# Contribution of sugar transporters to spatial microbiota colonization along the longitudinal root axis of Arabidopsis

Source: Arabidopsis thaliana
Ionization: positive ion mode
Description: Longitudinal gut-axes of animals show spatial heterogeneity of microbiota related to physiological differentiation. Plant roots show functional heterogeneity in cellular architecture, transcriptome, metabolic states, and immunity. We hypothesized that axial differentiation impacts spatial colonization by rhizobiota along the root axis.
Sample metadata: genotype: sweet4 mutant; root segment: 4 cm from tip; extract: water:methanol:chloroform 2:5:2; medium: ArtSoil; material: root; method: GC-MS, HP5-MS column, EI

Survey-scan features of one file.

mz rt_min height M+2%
317.1 14.60 1.8e4 -
431.2 14.60 1.1e5 24
446.2 14.60 1.1e5 22
316.1 14.60 4.7e4 -
357.1 14.60 3.7e4 23
356.2 14.60 2.8e4 -
307.1 14.61 2.5e4 16
518.3 14.64 4.4e4 26
428.2 14.64 2.8e4 23
191.1 14.68 5.8e4 9
204.1 14.70 2.2e5 -
319.2 14.75 1.3e6 15
205.1 14.75 9.2e5 10
73.1 14.75 7.0e5 -
147.1 14.75 6.4e5 10
160.1 14.75 4.8e5 5
217.1 14.75 4.1e5 10
103.0 14.75 1.7e5 18
157.0 14.75 1.6e5 10
129.0 14.75 1.4e5 -
229.1 14.75 1.2e5 -
117.0 14.75 1.1e5 9
189.1 14.75 9.5e4 -
133.0 14.75 9.1e4 8
307.1 14.75 5.6e4 13
191.1 14.75 5.5e4 11
231.1 14.75 4.8e4 -
305.1 14.75 4.6e4 -
364.2 14.75 4.2e4 -
89.0 14.75 3.8e4 7
131.0 14.75 3.7e4 -
130.1 14.75 3.0e4 -
216.1 14.75 2.9e4 -
201.1 14.75 2.8e4 -
190.1 14.75 2.4e4 -
163.1 14.75 2.2e4 10
365.2 14.75 2.1e4 15
234.1 14.75 1.9e4 -
306.1 14.75 1.9e4 -
143.0 14.75 1.8e4 -
232.1 14.75 1.7e4 -
100.1 14.75 1.7e4 -
291.1 14.75 5.7e4 19
277.1 14.75 4.3e4 -
274.1 14.75 3.4e4 28
262.1 14.75 3.2e4 12
233.1 14.75 2.8e4 -
221.1 14.75 2.3e4 16
174.1 14.80 5.9e4 9
317.2 14.80 4.0e4 -
156.1 14.80 3.6e4 -
230.1 14.80 1.8e4 -
154.1 14.82 4.5e4 -
319.1 14.91 2.0e5 15
73.1 14.91 1.5e5 -
205.1 14.91 1.5e5 12
160.1 14.91 6.4e4 6
217.1 14.91 6.0e4 -
103.1 14.91 5.1e4 11
129.0 14.91 2.6e4 -
157.0 14.91 2.5e4 16
133.0 14.91 2.3e4 -
229.1 14.91 2.1e4 -
117.0 14.91 2.0e4 14
204.1 14.91 1.8e4 -
218.1 14.95 1.6e5 9
280.1 14.95 1.9e4 14
319.1 15.02 1.8e4 15
332.1 15.09 2.1e4 -
281.0 15.13 4.7e4 18
221.1 15.13 2.7e4 15
503.2 15.13 2.1e4 -
355.1 15.13 2.0e4 26
429.1 15.13 2.0e4 -
204.1 15.34 2.0e5 10
191.1 15.34 1.0e5 9
73.1 15.34 8.1e4 -
217.1 15.34 5.6e4 13
73.1 15.55 9.8e4 -
217.1 15.55 6.4e4 15
292.1 15.55 9.3e4 14
319.1 15.55 5.8e4 21
205.1 15.55 5.1e4 -
305.1 15.55 4.1e4 -
333.1 15.55 3.5e4 16
103.0 15.55 2.3e4 -
117.0 15.63 5.9e5 4
73.1 15.63 3.5e5 -
132.0 15.63 3.2e5 -
75.0 15.63 2.5e5 6
129.0 15.63 2.4e5 -
131.0 15.63 9.8e4 -
201.1 15.63 7.2e4 7
83.1 15.63 2.9e4 -
97.1 15.63 2.7e4 -
187.1 15.63 2.6e4 -
185.1 15.63 2.6e4 -
95.1 15.63 2.5e4 -
81.1 15.63 2.1e4 -
98.1 15.63 2.1e4 -
134.1 15.63 1.8e4 -
313.3 15.64 8.0e5 7
145.1 15.64 2.1e5 -
328.3 15.64 7.8e4 8
133.1 15.64 7.0e4 -
285.2 15.64 4.6e4 7
69.1 15.64 4.4e4 -
269.2 15.64 4.3e4 -
116.1 15.64 3.2e4 -
243.1 15.64 2.5e4 12
159.1 15.64 2.4e4 7
143.0 15.64 2.1e4 -
361.2 15.64 2.2e4 19
259.1 15.94 6.6e4 12
189.1 15.94 3.6e4 -
100.0 15.95 2.0e4 -
159.1 16.00 6.2e4 -
258.1 16.00 1.7e5 6
243.1 16.00 4.9e4 -
307.1 16.09 2.2e4 -
205.1 16.09 6.6e4 -
319.1 16.09 4.2e4 -
322.1 16.09 3.4e4 -
103.0 16.09 5.1e4 -
207.0 16.09 2.5e4 -
117.0 16.10 2.1e4 -
217.1 16.10 2.2e5 11
73.1 16.10 2.0e5 -
129.0 16.10 3.7e4 -
133.0 16.10 2.1e4 -
206.1 16.10 1.7e4 -
204.1 16.11 8.2e4 -
169.1 16.11 3.3e4 -
271.1 16.11 3.3e4 -
243.1 16.11 2.8e4 -
191.1 16.11 2.6e4 12
189.1 16.11 1.9e4 -
361.2 16.11 1.6e5 20
133.0 16.24 2.0e4 -
305.1 16.24 1.9e5 16
217.1 16.24 1.8e5 10
73.1 16.24 1.3e5 -
318.1 16.24 1.0e5 -
191.1 16.24 9.3e4 9
319.1 16.24 4.5e4 -
265.1 16.24 4.4e4 23
204.1 16.24 3.5e4 -
129.0 16.24 2.2e4 -
320.1 16.24 2.0e4 -
367.2 16.24 1.7e4 26
432.2 16.25 1.9e4 -
207.0 16.26 2.5e4 13
355.1 16.26 1.1e5 23
281.0 16.26 5.5e4 17
221.1 16.26 5.2e4 14
429.1 16.26 1.8e4 -
232.1 16.27 1.8e4 9
319.1 16.44 3.1e4 14
333.1 16.97 3.7e4 18
117.0 17.05 6.5e5 4
132.0 17.05 3.8e5 -
73.1 17.05 3.3e5 -
129.0 17.05 2.7e5 -
145.1 17.05 2.6e5 -
75.0 17.05 2.5e5 7
131.0 17.05 9.7e4 -
201.1 17.05 9.4e4 -
133.0 17.05 8.6e4 -
313.2 17.05 5.7e4 -
69.1 17.05 5.1e4 -
297.2 17.05 4.8e4 -
97.1 17.05 3.6e4 -
116.1 17.05 3.5e4 -
83.1 17.05 3.3e4 -
185.1 17.05 3.3e4 -
187.1 17.05 3.2e4 -
257.2 17.05 3.2e4 8
95.1 17.05 2.9e4 -
98.1 17.05 2.6e4 -
81.1 17.05 2.4e4 -
143.0 17.05 2.4e4 -
134.0 17.05 2.2e4 -
71.1 17.05 2.0e4 -
111.1 17.05 1.9e4 -
67.1 17.05 1.9e4 -
171.0 17.05 1.8e4 -
341.3 17.06 8.8e5 7
356.3 17.06 1.2e5 7
159.1 17.06 2.9e4 8
202.1 17.08 5.8e4 16
299.1 17.09 4.8e4 15
227.0 17.09 3.8e4 -
211.0 17.09 2.6e4 -
243.1 17.09 2.3e4 -
315.1 17.10 3.0e4 28
325.1 17.12 1.9e4 -
128.1 17.12 1.8e4 -
414.2 17.12 1.3e5 17
242.1 17.12 4.1e4 -
156.1 17.12 2.5e4 -
